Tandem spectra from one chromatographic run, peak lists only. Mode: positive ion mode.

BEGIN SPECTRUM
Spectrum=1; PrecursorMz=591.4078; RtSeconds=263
[114.1273,100.00]
[115.1304,5.91]
[160.1326,9.09]
[194.1241,5.29]
[195.0717,4.28]
[206.1161,16.49]
[369.2692,5.50]
[486.1095,5.29]
[487.1675,6.72]
[500.1304,4.96]
[501.1330,4.28]
[515.1594,4.35]
[588.1854,19.42]
[588.3215,4.28]
[588.8511,4.35]
[589.1976,4.82]
[589.8593,5.70]
[591.4120,90.09]
END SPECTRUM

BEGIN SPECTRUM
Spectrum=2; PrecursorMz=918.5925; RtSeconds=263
[98.0607,7.69]
[114.1266,17.04]
[115.0861,17.65]
[134.0940,8.48]
[180.0966,12.24]
[341.2802,19.14]
[342.2797,6.64]
[352.2216,24.48]
[353.2208,8.83]
[369.2742,52.98]
[370.2741,10.84]
[371.2251,6.82]
[483.3496,9.53]
[511.3458,32.42]
[512.3499,11.10]
[635.9570,7.34]
[789.9977,10.31]
[918.6016,100.00]
END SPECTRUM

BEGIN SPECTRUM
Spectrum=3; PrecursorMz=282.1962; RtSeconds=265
[98.0596,2.55]
[111.1042,2.72]
[124.1101,3.59]
[125.1240,3.37]
[126.1232,4.35]
[133.0990,3.21]
[138.1273,11.96]
[151.1329,2.77]
[152.1442,17.44]
[157.1199,3.75]
[159.1181,5.44]
[169.1219,7.50]
[173.1384,3.21]
[216.9852,3.26]
[253.0895,2.66]
[280.0321,3.97]
[280.1743,9.78]
[282.1974,100.00]
END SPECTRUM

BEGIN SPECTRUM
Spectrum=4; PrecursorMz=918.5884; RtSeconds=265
[98.0617,8.92]
[114.1286,19.57]
[134.0951,17.25]
[160.1271,10.08]
[193.0796,11.24]
[341.2756,31.79]
[352.2226,20.35]
[353.2250,23.25]
[369.2706,66.65]
[370.2875,12.60]
[432.2311,11.82]
[511.3519,18.02]
[512.3495,15.11]
[513.3615,9.11]
[532.3173,11.43]
[721.4763,10.27]
[739.4877,11.05]
[918.5979,100.00]
END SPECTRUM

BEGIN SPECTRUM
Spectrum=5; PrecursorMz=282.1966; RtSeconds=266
[95.0835,2.63]
[96.0797,4.51]
[110.0950,4.93]
[124.0793,2.31]
[124.1104,6.07]
[125.1192,7.70]
[126.1241,3.94]
[138.1271,5.47]
[148.0630,2.38]
[150.1290,4.54]
[152.1437,8.84]
[185.0161,2.66]
[187.1322,4.37]
[192.1386,3.05]
[267.1933,2.59]
[280.1666,3.27]
[280.1964,3.83]
[282.1983,100.00]
END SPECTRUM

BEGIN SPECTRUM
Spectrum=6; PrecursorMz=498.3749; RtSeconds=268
[93.9678,5.39]
[145.1001,5.48]
[172.8990,6.41]
[236.1453,7.15]
[244.0473,6.04]
[246.2190,3.72]
[262.2296,5.39]
[275.1613,5.48]
[286.1627,5.58]
[332.2046,5.76]
[354.0482,6.04]
[364.6989,5.39]
[371.1727,6.60]
[478.9805,6.51]
[480.3671,100.00]
[481.3682,32.81]
[482.3752,12.55]
[496.3701,7.71]
END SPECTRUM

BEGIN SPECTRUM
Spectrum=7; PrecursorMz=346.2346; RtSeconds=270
[91.0525,9.19]
[94.0699,7.60]
[128.0381,6.02]
[130.0806,10.14]
[140.1072,7.39]
[141.0855,6.23]
[155.0699,6.55]
[158.1161,8.66]
[161.1010,6.97]
[178.1287,6.23]
[225.1376,6.97]
[255.9930,6.65]
[306.1770,8.98]
[311.0666,6.34]
[331.0813,7.07]
[344.1798,6.97]
[344.2157,25.76]
[346.2371,100.00]
END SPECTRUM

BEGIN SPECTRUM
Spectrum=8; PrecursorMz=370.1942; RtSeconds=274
[105.0763,8.37]
[106.0773,7.14]
[109.1040,5.62]
[133.1007,13.17]
[154.1196,10.29]
[156.0971,8.09]
[169.0760,8.09]
[181.0868,6.99]
[196.0998,5.35]
[239.1583,12.62]
[240.1928,6.31]
[241.0243,8.64]
[341.1487,8.64]
[368.1982,100.00]
[368.3388,9.33]
[370.1957,51.71]
END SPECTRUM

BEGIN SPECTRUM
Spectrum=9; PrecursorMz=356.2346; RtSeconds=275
[109.0989,9.94]
[135.0253,5.45]
[146.0755,7.03]
[152.0482,100.00]
[185.1351,6.91]
[192.1357,6.91]
[279.1583,6.06]
[354.2122,4.61]
[356.2337,18.18]
END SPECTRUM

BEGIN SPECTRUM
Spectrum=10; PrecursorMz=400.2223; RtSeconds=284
[91.0523,8.11]
[109.1031,5.63]
[114.1385,5.14]
[119.0869,8.11]
[127.0326,8.00]
[129.0326,6.32]
[155.1221,6.42]
[172.1320,8.00]
[173.1291,6.42]
[176.1331,6.23]
[184.1028,6.42]
[214.9948,5.83]
[322.1643,6.23]
[337.2087,5.53]
[346.1683,7.61]
[368.1990,5.33]
[398.2437,18.48]
[400.2239,100.00]
END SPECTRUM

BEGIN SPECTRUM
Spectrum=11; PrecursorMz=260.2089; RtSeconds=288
[93.0695,5.50]
[95.0858,4.52]
[107.0849,4.34]
[121.0994,5.14]
[130.0849,100.00]
[131.0889,11.88]
[135.1169,9.58]
[136.1183,4.08]
[144.1044,4.25]
[146.0852,3.63]
[149.1378,3.72]
[219.2116,5.14]
[230.9608,6.38]
[240.9069,5.50]
[260.2104,5.85]
END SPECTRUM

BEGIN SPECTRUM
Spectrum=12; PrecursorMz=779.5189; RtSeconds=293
[131.0009,6.81]
[150.0855,6.92]
[158.1199,5.88]
[304.0180,6.57]
[386.2303,9.80]
[418.2591,8.76]
[442.7469,8.07]
[457.3072,4.96]
[522.3011,8.53]
[530.3012,5.54]
[531.3170,6.46]
[539.3813,7.15]
[541.3138,9.11]
[649.4342,6.00]
[762.8254,7.04]
[769.3920,7.61]
[770.8884,8.65]
[779.5233,100.00]
END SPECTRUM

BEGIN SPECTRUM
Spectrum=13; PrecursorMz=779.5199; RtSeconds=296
[386.2382,3.61]
[418.2536,14.27]
[419.2568,5.84]
[499.2513,4.73]
[530.8065,3.80]
[537.3080,3.80]
[537.8255,4.45]
[649.4172,4.26]
[680.6361,5.75]
[736.4893,8.62]
[768.8925,3.89]
[777.5076,5.84]
[779.5286,100.00]
END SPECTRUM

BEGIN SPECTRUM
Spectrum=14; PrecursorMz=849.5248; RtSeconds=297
[149.0932,2.65]
[182.1149,2.79]
[185.1378,2.65]
[228.2276,2.84]
[321.1843,4.90]
[360.1779,2.84]
[386.2342,2.61]
[437.1985,5.90]
[466.2833,3.25]
[552.3406,3.02]
[637.1817,3.07]
[669.8556,2.70]
[777.5008,2.88]
[805.5449,2.70]
[808.0021,3.20]
[817.7722,2.75]
[847.5414,2.93]
[849.5322,100.00]
END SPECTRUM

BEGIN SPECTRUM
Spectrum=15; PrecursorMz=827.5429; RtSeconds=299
[158.1162,34.72]
[159.1205,5.55]
[168.1031,6.45]
[182.1162,24.17]
[183.1195,5.33]
[186.1120,60.35]
[187.1137,10.67]
[299.1974,100.00]
[300.1994,23.72]
[301.2070,9.72]
[456.2745,6.28]
[529.3593,13.94]
[530.3738,5.39]
[583.3720,17.33]
[642.4414,29.96]
[643.4390,10.11]
[696.4499,22.67]
[697.4514,6.84]
END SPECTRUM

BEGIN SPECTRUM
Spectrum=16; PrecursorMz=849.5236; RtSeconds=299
[158.1153,3.33]
[299.2019,2.69]
[312.6683,4.29]
[433.2689,4.54]
[433.7407,3.33]
[437.1962,8.64]
[438.1953,3.52]
[441.2407,2.94]
[448.2839,6.59]
[509.2863,3.07]
[515.1893,3.52]
[520.3287,3.78]
[551.3480,5.38]
[647.2866,2.75]
[653.0724,2.82]
[664.4189,2.94]
[778.5043,4.67]
[849.5291,100.00]
END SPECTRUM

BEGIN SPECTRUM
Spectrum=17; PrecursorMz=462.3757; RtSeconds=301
[111.1146,3.61]
[112.1209,4.71]
[141.8612,4.79]
[144.0940,4.20]
[218.1389,6.05]
[236.1475,32.28]
[237.1430,3.45]
[269.1600,5.63]
[328.1566,4.12]
[346.1604,5.63]
[406.2012,4.87]
[430.3533,25.37]
[431.3558,9.16]
[437.7222,4.54]
[462.3771,100.00]
END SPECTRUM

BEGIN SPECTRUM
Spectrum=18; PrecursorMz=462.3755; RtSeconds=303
[144.1042,3.77]
[147.0167,3.52]
[158.1152,3.21]
[162.1125,2.47]
[227.1650,3.95]
[236.1480,9.45]
[237.1534,4.45]
[290.1792,2.72]
[328.2503,4.02]
[346.1603,3.70]
[420.1635,2.59]
[430.3511,16.31]
[431.3552,2.35]
[462.3788,100.00]
END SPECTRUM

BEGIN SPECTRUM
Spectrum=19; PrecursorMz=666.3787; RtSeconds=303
[149.0955,6.72]
[319.1653,7.31]
[328.1533,4.60]
[329.2011,5.07]
[346.1643,10.38]
[377.1001,7.07]
[386.2314,5.31]
[387.2311,5.31]
[402.2506,6.84]
[408.1865,10.50]
[431.0490,7.07]
[437.1916,99.07]
[438.1919,18.04]
[447.2505,11.32]
[546.3259,12.38]
[567.3063,6.72]
[630.3723,8.37]
[666.3817,100.00]
END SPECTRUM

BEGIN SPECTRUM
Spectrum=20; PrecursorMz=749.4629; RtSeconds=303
[158.1221,6.15]
[161.1050,6.15]
[172.1321,5.93]
[265.1260,5.42]
[324.2308,9.59]
[364.2473,6.44]
[365.2503,6.88]
[386.2282,100.00]
[387.2317,30.81]
[388.2089,6.22]
[388.2462,7.46]
[389.2246,5.12]
[392.2812,5.64]
[393.2755,4.39]
[437.1934,24.16]
[438.1913,5.05]
[556.6724,6.51]
[745.4362,5.34]
END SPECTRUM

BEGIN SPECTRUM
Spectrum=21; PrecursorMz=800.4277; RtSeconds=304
[386.2321,47.78]
[387.2299,8.87]
[388.2401,4.03]
[406.6743,6.05]
[408.1921,6.45]
[430.1535,6.65]
[437.1912,100.00]
[438.1970,44.26]
[440.1995,4.13]
[507.4063,4.64]
[550.2437,6.35]
END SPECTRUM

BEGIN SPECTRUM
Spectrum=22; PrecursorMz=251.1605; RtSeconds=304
[100.1081,6.46]
[110.0615,11.11]
[130.0862,54.44]
[132.1017,6.01]
[161.1299,6.35]
[175.1487,4.99]
[192.1428,5.33]
[193.1438,4.99]
[210.0872,6.81]
[249.1764,9.98]
[251.1606,100.00]
END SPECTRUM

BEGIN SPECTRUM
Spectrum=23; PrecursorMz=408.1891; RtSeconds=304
[99.0432,7.03]
[101.0844,7.38]
[119.0876,10.30]
[127.0633,6.68]
[130.0885,11.00]
[135.0911,7.50]
[158.1160,18.74]
[172.1318,7.50]
[176.1462,6.79]
[189.1269,9.48]
[245.1482,6.79]
[250.0992,7.14]
[266.1148,8.08]
[331.3639,7.14]
[341.2158,8.31]
[390.2688,9.25]
[406.2511,11.00]
[408.1920,100.00]
END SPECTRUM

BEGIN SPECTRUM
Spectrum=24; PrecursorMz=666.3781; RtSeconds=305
[271.0789,6.53]
[324.2253,7.67]
[341.6666,6.53]
[346.1703,8.59]
[347.1734,8.02]
[386.2273,12.49]
[432.2269,6.65]
[437.1931,44.80]
[438.2049,9.16]
[447.2539,5.38]
[546.3256,10.42]
[547.3289,8.48]
[553.2806,7.10]
[567.3228,11.34]
[630.3363,7.79]
[639.3755,11.22]
[657.3289,7.56]
[666.3828,100.00]
END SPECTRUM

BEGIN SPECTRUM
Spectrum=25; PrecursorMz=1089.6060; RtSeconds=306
[364.2532,4.57]
[523.3727,4.45]
[582.1182,7.14]
[634.4201,4.68]
[638.4023,10.66]
[765.4321,8.67]
[766.4381,6.21]
[867.4617,5.62]
[883.4758,6.91]
[1025.6138,33.37]
[1026.6069,18.51]
[1027.6173,15.45]
[1028.6230,8.90]
[1089.6121,100.00]
END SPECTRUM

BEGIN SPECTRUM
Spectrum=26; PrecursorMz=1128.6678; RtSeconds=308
[328.1532,9.06]
[346.1678,9.96]
[402.1963,32.96]
[403.1985,8.62]
[404.2047,5.58]
[408.2100,18.32]
[420.2045,30.03]
[421.2078,6.18]
[617.3625,5.83]
[691.4028,9.61]
[692.3912,7.72]
[693.4032,4.98]
[747.4234,4.68]
[765.4377,100.00]
[766.4395,52.83]
[767.4451,11.16]
[771.4417,8.76]
[1128.6742,6.87]
END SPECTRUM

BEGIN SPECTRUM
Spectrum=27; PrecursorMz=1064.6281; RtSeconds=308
[386.2155,1.74]
[408.1863,1.48]
[506.2506,1.51]
[540.7836,1.97]
[666.3900,4.43]
[1059.5936,1.59]
[1061.6003,1.44]
[1062.6124,2.23]
[1064.6328,100.00]
END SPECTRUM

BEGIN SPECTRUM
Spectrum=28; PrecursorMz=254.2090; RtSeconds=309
[84.0913,5.48]
[100.1143,6.52]
[109.1014,8.17]
[121.0999,5.65]
[130.0862,100.00]
[131.0881,8.95]
[146.1154,21.22]
[147.1194,5.13]
[192.1381,9.56]
[193.2000,4.35]
END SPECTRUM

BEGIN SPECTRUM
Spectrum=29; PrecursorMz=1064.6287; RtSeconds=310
[312.1905,5.01]
[519.2997,5.26]
[530.7241,4.84]
[540.8009,9.59]
[541.2866,4.84]
[925.3207,5.77]
[1064.6351,100.00]
END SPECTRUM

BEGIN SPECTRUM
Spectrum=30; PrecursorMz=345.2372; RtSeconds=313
[97.0974,39.06]
[105.0753,27.81]
[107.0485,87.40]
[123.1179,28.47]
[141.1398,37.74]
[205.0974,37.74]
[240.2363,33.76]
[301.6960,39.06]
[323.1075,25.17]
[326.0421,39.06]
[343.1741,30.47]
[343.3343,40.41]
[345.2395,100.00]
END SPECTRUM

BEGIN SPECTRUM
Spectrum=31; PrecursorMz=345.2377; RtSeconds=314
[91.0523,29.47]
[96.0478,31.05]
[99.0801,30.00]
[101.0625,35.79]
[107.0495,100.00]
[107.0819,24.21]
[112.0715,24.21]
[115.0707,30.00]
[117.0685,55.81]
[123.1177,45.26]
[135.0827,60.55]
[140.1610,32.64]
[168.1394,36.30]
[192.1799,30.52]
[225.1673,30.52]
[240.2375,24.21]
[342.6675,31.57]
[343.1917,21.06]
END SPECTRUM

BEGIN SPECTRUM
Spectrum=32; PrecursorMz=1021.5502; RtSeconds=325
[400.2420,4.02]
[519.3309,6.34]
[666.3770,4.33]
[667.4106,5.08]
[989.5472,4.23]
[991.5380,4.54]
[1019.5273,5.08]
[1021.5538,100.00]
END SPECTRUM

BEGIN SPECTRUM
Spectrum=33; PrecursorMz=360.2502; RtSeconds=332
[91.0536,5.55]
[93.0705,3.34]
[94.0815,5.32]
[117.0675,6.16]
[121.0976,9.66]
[121.1283,4.94]
[122.1043,5.02]
[123.0860,4.87]
[129.0471,3.12]
[131.0841,3.27]
[140.1074,4.79]
[149.0008,5.55]
[152.1033,2.97]
[211.1464,3.20]
[239.1517,13.23]
[240.1510,4.87]
[334.1791,4.49]
[360.2521,100.00]
END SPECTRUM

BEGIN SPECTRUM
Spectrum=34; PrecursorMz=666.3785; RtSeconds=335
[121.0956,4.24]
[173.0454,3.97]
[263.1772,3.90]
[312.1497,3.35]
[342.1927,3.97]
[348.1876,6.77]
[402.2446,8.07]
[414.0759,4.86]
[447.2563,5.00]
[479.3228,3.56]
[500.3106,4.24]
[518.3198,3.97]
[522.2829,3.70]
[529.6661,3.90]
[546.3261,9.58]
[567.2641,3.70]
[638.3853,7.60]
[666.3822,100.00]
END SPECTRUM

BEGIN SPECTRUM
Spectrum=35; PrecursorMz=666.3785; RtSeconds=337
[345.2419,4.56]
[348.1840,6.56]
[418.1611,3.95]
[434.6825,3.64]
[447.2506,4.43]
[479.3176,4.07]
[500.3091,3.10]
[507.3005,3.70]
[539.3199,3.59]
[546.3338,5.95]
[547.3350,4.07]
[562.3107,3.16]
[567.3142,8.02]
[638.3873,4.80]
[639.4070,4.07]
[657.4720,5.59]
[664.3408,2.92]
[666.3833,100.00]
END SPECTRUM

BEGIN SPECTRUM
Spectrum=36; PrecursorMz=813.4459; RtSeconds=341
[336.1821,4.31]
[387.2247,4.31]
[499.2946,2.43]
[557.7202,3.46]
[813.4490,100.00]
END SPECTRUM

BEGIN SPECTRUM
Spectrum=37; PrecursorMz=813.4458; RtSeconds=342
[119.0808,3.14]
[285.1911,3.51]
[446.2708,2.54]
[454.6780,3.45]
[468.2361,2.54]
[487.1399,3.02]
[522.2758,3.20]
[622.3304,2.60]
[662.2695,4.11]
[666.3743,2.66]
[707.7153,4.29]
[785.4587,4.11]
[813.4541,100.00]
END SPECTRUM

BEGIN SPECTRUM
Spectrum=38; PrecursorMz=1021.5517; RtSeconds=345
[168.1001,1.09]
[296.1864,1.20]
[368.2043,0.99]
[520.2834,1.15]
[533.2808,1.15]
[564.3416,1.80]
[833.4580,0.99]
[904.6119,0.99]
[989.5340,7.14]
[990.5373,4.32]
[991.5268,1.69]
[1000.5700,3.59]
[1013.8387,1.04]
[1021.5588,100.00]
END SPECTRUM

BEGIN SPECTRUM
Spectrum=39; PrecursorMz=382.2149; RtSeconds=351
[93.0659,4.65]
[105.0706,6.35]
[109.1003,19.48]
[110.1034,3.27]
[119.0840,5.47]
[122.9586,3.65]
[125.0515,3.90]
[132.1019,5.34]
[133.1000,11.00]
[134.1049,4.21]
[135.0773,3.58]
[136.1132,4.09]
[144.0897,4.21]
[155.1320,4.15]
[156.0872,3.58]
[186.1538,3.71]
[253.1677,12.26]
[382.2170,100.00]
END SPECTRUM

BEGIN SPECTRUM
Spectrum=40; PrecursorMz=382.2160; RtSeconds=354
[95.0894,4.37]
[105.0703,6.45]
[109.1009,15.20]
[113.0112,4.23]
[121.0672,4.37]
[128.0578,5.78]
[131.0421,4.45]
[133.1014,14.16]
[134.0998,7.49]
[137.0971,6.37]
[152.1079,6.97]
[161.0957,5.56]
[164.1397,4.30]
[169.1175,4.67]
[253.1671,9.49]
[254.1634,6.60]
[361.8333,4.52]
[382.2156,100.00]
END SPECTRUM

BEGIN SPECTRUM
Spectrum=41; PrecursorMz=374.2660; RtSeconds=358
[105.0709,7.97]
[113.0950,8.91]
[121.1064,6.11]
[123.0794,4.45]
[131.0722,7.87]
[138.0903,4.86]
[140.1047,4.56]
[313.9178,6.21]
[356.3276,4.45]
[362.7260,6.11]
[365.0554,5.90]
[372.2556,5.59]
[374.2657,100.00]
END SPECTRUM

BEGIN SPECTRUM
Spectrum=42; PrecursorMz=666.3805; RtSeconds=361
[341.6750,1.40]
[342.1772,1.35]
[348.1886,1.72]
[380.2528,1.12]
[401.2473,1.22]
[447.2567,7.18]
[448.2591,1.67]
[468.2480,1.67]
[501.3061,1.46]
[521.3083,1.07]
[546.3253,6.67]
[547.3397,1.67]
[567.3180,4.46]
[568.3093,1.28]
[638.3878,3.40]
[663.3743,2.14]
[663.8754,1.06]
[666.3845,100.00]
END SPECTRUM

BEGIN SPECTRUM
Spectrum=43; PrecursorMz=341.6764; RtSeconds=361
[131.0518,5.55]
[222.1287,4.72]
[223.1185,3.50]
[227.1151,3.55]
[228.1072,3.61]
[248.8301,3.72]
[251.1199,5.00]
[255.1205,3.66]
[258.0783,3.55]
[269.1395,13.04]
[275.0708,10.88]
[275.1280,3.72]
[278.1454,5.61]
[287.1498,5.05]
[292.1427,3.72]
[329.6788,3.88]
[335.2525,3.55]
[341.6783,100.00]
END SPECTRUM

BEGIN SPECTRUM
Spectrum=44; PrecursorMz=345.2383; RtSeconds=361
[51.0662,5.76]
[115.0300,9.19]
[216.9031,5.76]
[219.8981,5.76]
[288.1203,6.77]
[306.6836,9.90]
[320.6808,6.26]
[342.1811,10.71]
[342.6851,25.15]
[343.1826,10.91]
[343.6684,19.49]
[345.2393,100.00]
END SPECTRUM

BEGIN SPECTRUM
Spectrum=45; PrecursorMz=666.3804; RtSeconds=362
[341.6775,3.61]
[342.1786,1.24]
[348.1869,1.30]
[380.2508,1.62]
[422.2473,1.24]
[447.2569,3.88]
[448.2606,1.16]
[468.2454,3.08]
[469.2469,1.14]
[479.3218,1.64]
[521.3083,1.25]
[546.3250,4.93]
[547.3317,3.51]
[567.3141,3.41]
[638.3917,3.17]
[663.3742,2.15]
[663.8790,2.22]
[666.3853,100.00]
END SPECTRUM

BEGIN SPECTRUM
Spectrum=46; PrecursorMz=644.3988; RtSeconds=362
[100.1118,13.84]
[169.1721,5.17]
[171.1496,4.87]
[185.1626,5.36]
[248.1290,4.65]
[253.1877,4.87]
[277.1544,11.69]
[305.1486,16.99]
[306.1532,8.32]
[315.1714,13.16]
[333.1821,11.34]
[334.1826,4.68]
[376.2226,9.98]
[390.2364,6.36]
[432.2448,15.69]
[531.3199,5.87]
[616.4086,5.79]
[644.4028,100.00]
END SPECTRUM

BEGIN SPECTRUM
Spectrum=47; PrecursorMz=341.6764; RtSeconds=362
[131.0477,5.62]
[177.1349,2.98]
[195.0829,4.87]
[201.0784,2.93]
[209.1157,3.12]
[222.1257,5.01]
[226.1113,3.07]
[242.1112,4.73]
[251.1061,3.21]
[251.1243,6.10]
[254.1478,3.12]
[257.0539,3.59]
[269.1387,6.57]
[278.1403,6.10]
[299.1552,4.96]
[305.1428,2.98]
[318.6684,4.06]
[341.6781,100.00]
END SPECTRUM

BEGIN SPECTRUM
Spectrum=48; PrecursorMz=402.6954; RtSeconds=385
[85.8772,25.78]
[93.0709,25.39]
[95.0855,34.77]
[121.1049,21.88]
[132.1044,25.00]
[140.1058,37.50]
[190.0386,21.88]
[213.0507,64.45]
[214.0424,31.64]
[226.0571,24.22]
[228.1601,44.14]
[231.2150,22.27]
[349.1779,22.27]
[363.0797,28.12]
[367.1709,21.88]
[374.2789,37.50]
[400.2512,26.56]
[402.7014,100.00]
END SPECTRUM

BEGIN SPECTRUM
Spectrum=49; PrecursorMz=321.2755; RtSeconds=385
[119.0872,5.85]
[132.1021,100.00]
[133.1051,8.95]
[135.1156,10.26]
[220.0518,10.38]
[265.2528,7.28]
[312.2659,11.33]
[312.7766,10.86]
[319.2248,6.09]
[321.2796,16.82]
END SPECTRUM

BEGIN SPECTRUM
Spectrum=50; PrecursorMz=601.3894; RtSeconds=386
[128.1076,4.26]
[146.1189,5.37]
[216.1015,6.20]
[284.3086,6.57]
[313.1573,6.39]
[313.2143,100.00]
[314.2175,20.37]
[315.2200,8.43]
[315.2448,5.65]
[386.2975,12.13]
[387.3148,6.76]
[557.6969,5.46]
[581.4014,4.26]
[599.3215,6.30]
END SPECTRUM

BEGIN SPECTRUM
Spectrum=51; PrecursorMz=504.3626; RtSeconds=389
[249.1050,4.73]
[292.1736,5.31]
[360.1944,5.54]
[378.1931,5.54]
[401.3009,16.26]
[402.3095,8.07]
[417.2983,48.10]
[418.2985,22.14]
[445.5219,7.61]
[462.2534,4.50]
[501.8541,5.42]
[504.3661,100.00]
END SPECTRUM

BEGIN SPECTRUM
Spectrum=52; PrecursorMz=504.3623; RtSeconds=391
[130.0762,5.33]
[278.2247,5.24]
[281.1417,5.24]
[359.0240,5.15]
[363.2115,5.24]
[401.3023,12.61]
[402.3156,6.40]
[413.7320,5.06]
[417.2975,42.80]
[418.3011,19.54]
[419.2977,6.40]
[445.2847,4.26]
[446.2957,3.38]
[462.2566,3.91]
[502.3586,9.59]
[504.3659,100.00]
END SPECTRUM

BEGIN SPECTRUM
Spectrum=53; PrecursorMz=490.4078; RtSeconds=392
[142.0588,12.87]
[226.1232,15.49]
[240.1636,18.12]
[243.1260,11.55]
[270.0649,16.02]
[419.1736,25.20]
[430.2022,11.02]
[458.3785,28.61]
[459.9943,21.26]
[471.3341,14.70]
[490.4097,100.00]
END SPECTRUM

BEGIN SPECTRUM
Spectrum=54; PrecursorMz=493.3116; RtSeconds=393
[140.1019,8.03]
[158.1187,8.97]
[237.1545,6.83]
[287.1567,5.76]
[458.3948,9.23]
[490.4099,21.56]
[491.4143,17.94]
[493.3130,100.00]
END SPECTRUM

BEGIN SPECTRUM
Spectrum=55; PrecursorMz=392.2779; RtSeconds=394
[119.0882,47.92]
[133.1011,95.85]
[140.1066,70.26]
[145.0834,58.69]
[149.0243,58.69]
[154.1235,40.50]
[158.1141,100.00]
[159.1244,41.33]
[165.1345,47.92]
[167.0391,63.62]
[179.0601,42.97]
[261.1837,57.03]
[323.6652,50.39]
[354.1930,35.55]
[368.2242,33.89]
[370.2269,42.97]
[374.2623,100.00]
[392.2755,83.45]
END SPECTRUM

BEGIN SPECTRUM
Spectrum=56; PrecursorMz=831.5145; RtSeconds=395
[217.1757,5.38]
[422.1112,5.57]
[519.4445,5.29]
[709.2105,5.84]
[740.2100,8.16]
[831.5202,100.00]
END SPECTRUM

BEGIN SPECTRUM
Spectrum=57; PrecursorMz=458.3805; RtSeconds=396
[134.0926,4.93]
[144.1004,4.93]
[154.1282,2.14]
[157.0227,3.25]
[157.0895,2.00]
[162.1129,1.86]
[218.1362,1.86]
[229.8919,2.97]
[236.1550,4.23]
[242.1647,2.93]
[283.1682,2.04]
[339.2310,2.28]
[358.6731,2.88]
[443.3078,2.97]
[455.2090,2.23]
[456.2711,1.95]
[458.3841,100.00]
END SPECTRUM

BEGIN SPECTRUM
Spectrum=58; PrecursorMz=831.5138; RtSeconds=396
[446.2840,8.28]
[521.7845,6.32]
[738.2206,6.73]
[831.5191,100.00]
END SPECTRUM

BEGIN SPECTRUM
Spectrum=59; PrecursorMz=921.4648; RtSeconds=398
[453.9471,36.90]
[565.9603,62.14]
[677.9719,59.21]
[789.9990,100.00]
[913.7078,50.48]
END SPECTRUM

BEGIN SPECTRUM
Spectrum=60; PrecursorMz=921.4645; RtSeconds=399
[446.2888,14.18]
[502.2816,29.10]
[623.3846,23.88]
[678.9603,23.51]
[789.9932,29.86]
[790.9866,17.54]
[921.4755,100.00]
END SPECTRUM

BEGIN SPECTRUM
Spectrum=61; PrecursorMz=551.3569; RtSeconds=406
[114.1293,16.03]
[144.8882,7.37]
[223.7848,7.14]
[237.1524,10.41]
[263.1314,31.57]
[264.1311,20.24]
[281.1449,42.70]
[282.1424,5.85]
[295.1627,30.42]
[296.1577,10.41]
[299.1535,19.18]
[300.1458,8.65]
[313.1681,75.44]
[314.1728,7.60]
[331.1776,30.52]
[345.2126,6.90]
[468.9226,7.60]
[551.3595,100.00]
END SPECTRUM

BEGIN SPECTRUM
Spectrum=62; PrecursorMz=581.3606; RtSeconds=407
[133.0853,7.33]
[148.1105,10.24]
[156.0773,7.33]
[205.1174,7.59]
[280.1901,9.61]
[295.1541,6.45]
[313.1774,7.21]
[314.1677,7.59]
[549.2529,8.22]
[562.3294,11.25]
[579.4250,4.93]
[581.3656,100.00]
END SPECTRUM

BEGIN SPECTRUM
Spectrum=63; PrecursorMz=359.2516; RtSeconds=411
[215.8765,8.20]
[249.1568,11.94]
[320.1783,17.13]
[340.2164,8.49]
[357.1987,9.06]
[359.2542,100.00]
END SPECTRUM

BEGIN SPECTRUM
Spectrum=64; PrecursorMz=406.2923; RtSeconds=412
[91.0526,5.85]
[93.0682,7.30]
[95.0826,3.51]
[113.0994,5.65]
[120.0853,3.79]
[121.1010,3.63]
[122.1045,3.63]
[123.0794,8.43]
[140.0810,2.54]
[140.1073,10.60]
[141.1071,3.71]
[142.0629,3.71]
[147.1119,6.90]
[186.1490,5.08]
[187.1223,2.58]
[228.1593,5.44]
[253.1604,3.23]
[406.2951,100.00]
END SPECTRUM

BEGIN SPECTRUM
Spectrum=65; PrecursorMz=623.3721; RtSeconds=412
[121.0646,3.92]
[150.1345,5.88]
[233.1839,4.01]
[277.2206,5.08]
[278.1763,4.19]
[317.2216,3.56]
[337.1887,3.65]
[397.2097,6.68]
[398.2129,3.65]
[447.3402,4.37]
[499.6566,5.97]
[510.2891,8.47]
[511.2853,11.94]
[555.6791,5.35]
[580.4097,4.28]
[620.4332,9.80]
[621.4313,6.60]
[623.3784,100.00]
END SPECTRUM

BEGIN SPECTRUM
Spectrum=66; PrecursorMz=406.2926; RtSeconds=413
[95.0855,8.78]
[105.0741,3.37]
[109.1019,3.69]
[121.1025,3.56]
[123.0826,4.39]
[140.1101,7.07]
[147.1229,2.86]
[187.1520,3.05]
[200.1039,3.69]
[228.1606,6.62]
[234.1212,3.82]
[328.1536,3.76]
[374.2707,4.20]
[406.2934,100.00]
END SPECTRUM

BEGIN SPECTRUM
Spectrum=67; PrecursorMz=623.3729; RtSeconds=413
[321.1782,4.32]
[378.2206,4.86]
[397.2129,8.97]
[402.1117,6.38]
[414.2379,6.92]
[509.3047,4.43]
[510.2935,5.94]
[623.3763,100.00]
END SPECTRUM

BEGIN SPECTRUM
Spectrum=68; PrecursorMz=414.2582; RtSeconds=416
[209.1345,6.72]
[220.1673,5.94]
[293.1625,8.78]
[358.2908,6.85]
[394.2428,5.04]
[411.7442,10.47]
[414.2624,100.00]
END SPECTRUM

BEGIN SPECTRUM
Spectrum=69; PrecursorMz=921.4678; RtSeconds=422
[204.0361,4.21]
[341.9452,3.05]
[562.2548,3.85]
[677.9755,7.84]
[678.3354,2.90]
[690.9319,4.72]
[790.0125,3.99]
[801.4213,7.04]
[921.4710,100.00]
END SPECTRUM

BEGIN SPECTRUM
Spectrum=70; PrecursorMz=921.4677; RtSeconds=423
[337.1764,2.07]
[627.1451,2.86]
[628.1517,2.82]
[677.9674,3.46]
[678.3441,2.32]
[694.4356,2.47]
[789.9913,5.04]
[802.4118,2.62]
[835.1622,2.62]
[921.4713,100.00]
END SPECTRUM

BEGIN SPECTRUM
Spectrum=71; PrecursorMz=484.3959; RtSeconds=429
[95.0840,4.32]
[99.0948,5.09]
[123.1177,3.45]
[130.0856,4.40]
[137.1340,4.49]
[144.1025,6.82]
[146.1157,3.97]
[188.1074,5.52]
[233.0815,5.69]
[340.1481,3.97]
[405.2123,5.44]
[440.4075,4.06]
[446.2729,5.26]
[447.0658,6.21]
[482.2781,4.57]
[482.3140,4.92]
[482.3831,6.30]
[484.4009,100.00]
END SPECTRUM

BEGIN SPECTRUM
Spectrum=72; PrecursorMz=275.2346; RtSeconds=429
[105.0724,5.04]
[107.0851,26.39]
[112.9894,6.90]
[113.0930,6.24]
[119.0899,6.35]
[121.1026,9.53]
[135.1141,8.00]
[149.1311,13.81]
[159.1210,5.15]
[163.1474,10.19]
[221.1095,4.16]
[222.2024,4.16]
[223.1990,6.90]
[275.2364,100.00]
END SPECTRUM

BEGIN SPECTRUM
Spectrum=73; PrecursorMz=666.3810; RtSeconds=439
[120.0803,13.37]
[150.0910,69.92]
[151.0958,14.76]
[156.1041,11.84]
[174.1497,14.21]
[198.0863,11.98]
[214.1577,16.43]
[217.1324,26.88]
[274.1415,41.65]
[280.1657,12.26]
[314.1492,29.25]
[315.1504,12.40]
[346.1295,18.10]
[358.2153,12.82]
[364.1520,13.51]
[431.2767,11.70]
[587.3167,12.12]
[666.3844,100.00]
END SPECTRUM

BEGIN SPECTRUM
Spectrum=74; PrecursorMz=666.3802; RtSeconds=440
[150.0901,42.92]
[183.1454,14.18]
[211.1450,17.96]
[217.1328,22.27]
[230.1148,8.62]
[242.1487,13.11]
[274.1447,18.31]
[275.1070,8.98]
[314.1503,20.74]
[329.1104,8.98]
[342.1999,15.71]
[396.2424,11.94]
[441.2660,9.69]
[442.2057,8.35]
[458.2725,8.89]
[568.3796,12.93]
[587.3165,16.06]
[666.3823,100.00]
END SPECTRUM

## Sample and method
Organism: Cyanobacteria
Instrument: maXis
Preparation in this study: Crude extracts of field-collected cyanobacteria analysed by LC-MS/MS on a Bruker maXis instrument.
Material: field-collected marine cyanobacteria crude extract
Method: maXis LC-MS/MS
Dataset: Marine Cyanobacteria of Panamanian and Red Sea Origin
